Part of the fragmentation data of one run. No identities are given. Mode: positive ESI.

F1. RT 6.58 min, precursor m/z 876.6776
86.0637; 5 | 128.1174; 4 |
176.0444; 6 | 184.0498; 100 |
185.0536; 9 | 195.0893; 6 |
213.0974; 9 | 217.0844; 7 |
283.2644; 4 | 285.2050; 5 |
667.6195; 5 | 669.6010; 5 |
689.5810; 4 | 725.5532; 4 |
735.5025; 4 | 749.4981; 9 |
808.5754; 12 | 817.6104; 10 |
818.6019; 7 | 872.6678; 5 |
874.6639; 8 | 876.6790; 14

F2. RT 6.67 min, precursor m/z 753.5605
184.0494; 100 | 185.0495; 10 |
337.2617; 14 | 339.2744; 27 |
340.2777; 10 | 361.2601; 38 |
362.2629; 13 | 386.2631; 13 |
387.2818; 10 | 388.2779; 11 |
390.2655; 14 | 392.2839; 24 |
418.3030; 13 | 611.5314; 16 |
612.5356; 18 | 613.5486; 24 |
614.5565; 15 | 695.4565; 18 |
709.3741; 16 | 710.3759; 20 |
750.5429; 20 | 751.5438; 12

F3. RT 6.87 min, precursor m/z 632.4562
84.9961; 14 | 115.0391; 14 |
117.9710; 16 | 125.0391; 14 |
147.1818; 15 | 154.0209; 13 |
166.0726; 14 | 228.0250; 16 |
254.2670; 17 | 265.2602; 15 |
266.2660; 19 | 267.2709; 18 |
269.2350; 15 | 283.2474; 17 |
288.9033; 16 | 299.0629; 18 |
302.7405; 13 | 356.0655; 17 |
357.0490; 16 | 403.2436; 24 |
616.6260; 15 | 632.4507; 100

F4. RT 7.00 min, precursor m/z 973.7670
138.1113; 8 | 146.9567; 8 |
175.0855; 6 | 226.9336; 7 |
283.9843; 7 | 343.1418; 6 |
385.2753; 6 | 506.8395; 5 |
522.5794; 7 | 599.4850; 11 |
616.4903; 6 | 617.5083; 9 |
618.5341; 6 | 630.6446; 6 |
633.5284; 7 | 721.5840; 6 |
803.4620; 7 | 804.5330; 8 |
808.5834; 7 | 809.5781; 8 |
862.5780; 6 | 973.7676; 100

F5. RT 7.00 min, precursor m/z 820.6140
86.0572; 6 | 146.9552; 14 |
184.0497; 100 | 184.0934; 7 |
185.0526; 14 | 187.0564; 6 |
194.9837; 11 | 201.1337; 7 |
213.1333; 6 | 611.5316; 13 |
637.5516; 7 | 756.5410; 6 |
757.5327; 8 | 758.5084; 16 |
759.5277; 8 | 760.5479; 9 |
761.5524; 14 | 763.5612; 7 |
764.5532; 7 | 817.5786; 7 |
818.6005; 12 | 820.6134; 20

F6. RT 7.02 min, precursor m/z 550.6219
123.0260; 3 | 139.0497; 5 |
156.9265; 3 | 166.0751; 4 |
213.1649; 3 | 270.2952; 4 |
282.3045; 4 | 284.2686; 5 |
296.3132; 4 | 298.3469; 3 |
345.7277; 3 | 363.7895; 3 |
377.1432; 4 | 405.2766; 4 |
426.1783; 4 | 426.2973; 4 |
488.5043; 3 | 495.5613; 3 |
507.5283; 4 | 548.5995; 4 |
548.7146; 3 | 550.6218; 100

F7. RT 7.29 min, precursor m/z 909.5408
102.1010; 22 | 107.0566; 18 |
117.0678; 17 | 170.0654; 16 |
184.0485; 100 | 246.0944; 18 |
283.0055; 49 | 283.0736; 19 |
283.3340; 18 | 284.0713; 19 |
286.9789; 23 | 305.9622; 22 |
342.2988; 29 | 345.2735; 18 |
425.1697; 19 | 627.5272; 20 |
628.5405; 23 | 768.5950; 28 |
769.5900; 20 | 772.5258; 37 |
854.7487; 21 | 909.5435; 29

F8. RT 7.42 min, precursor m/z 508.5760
85.0659; 9 | 86.0574; 10 |
111.8875; 8 | 129.0375; 10 |
166.9837; 9 | 179.0647; 9 |
184.8631; 11 | 205.0182; 9 |
226.2006; 9 | 256.2456; 10 |
256.2875; 9 | 257.2592; 8 |
270.2966; 9 | 282.2632; 10 |
284.2725; 14 | 286.2840; 11 |
306.9096; 9 | 354.3799; 8 |
442.2975; 8 | 445.4303; 9 |
506.5892; 12 | 508.5755; 100

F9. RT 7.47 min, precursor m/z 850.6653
104.0716; 5 | 105.9115; 5 |
142.9836; 6 | 146.9591; 10 |
154.9898; 6 | 169.1306; 6 |
184.0511; 100 | 185.0560; 22 |
203.0670; 6 | 573.4763; 5 |
577.5228; 7 | 671.5009; 6 |
723.4940; 6 | 780.5446; 6 |
783.5556; 12 | 788.5717; 7 |
789.5665; 8 | 789.6096; 7 |
790.5737; 5 | 847.6360; 8 |
848.6460; 9 | 850.6639; 7

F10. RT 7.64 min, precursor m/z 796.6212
110.0357; 10 | 133.0755; 10 |
184.0478; 100 | 185.0511; 11 |
253.1113; 10 | 264.2478; 9 |
315.9820; 11 | 338.9307; 12 |
339.2711; 9 | 408.2199; 9 |
429.2170; 9 | 501.2470; 9 |
540.2080; 9 | 593.8019; 11 |
605.7687; 13 | 627.5231; 9 |
627.6128; 10 | 635.7318; 9 |
652.7405; 11 | 666.2229; 10 |
667.6810; 9 | 794.5981; 9

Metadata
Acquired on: maXis
Method: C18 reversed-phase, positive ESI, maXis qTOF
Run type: pooled QC
Project: Cross Sectional CF Sputum Samples
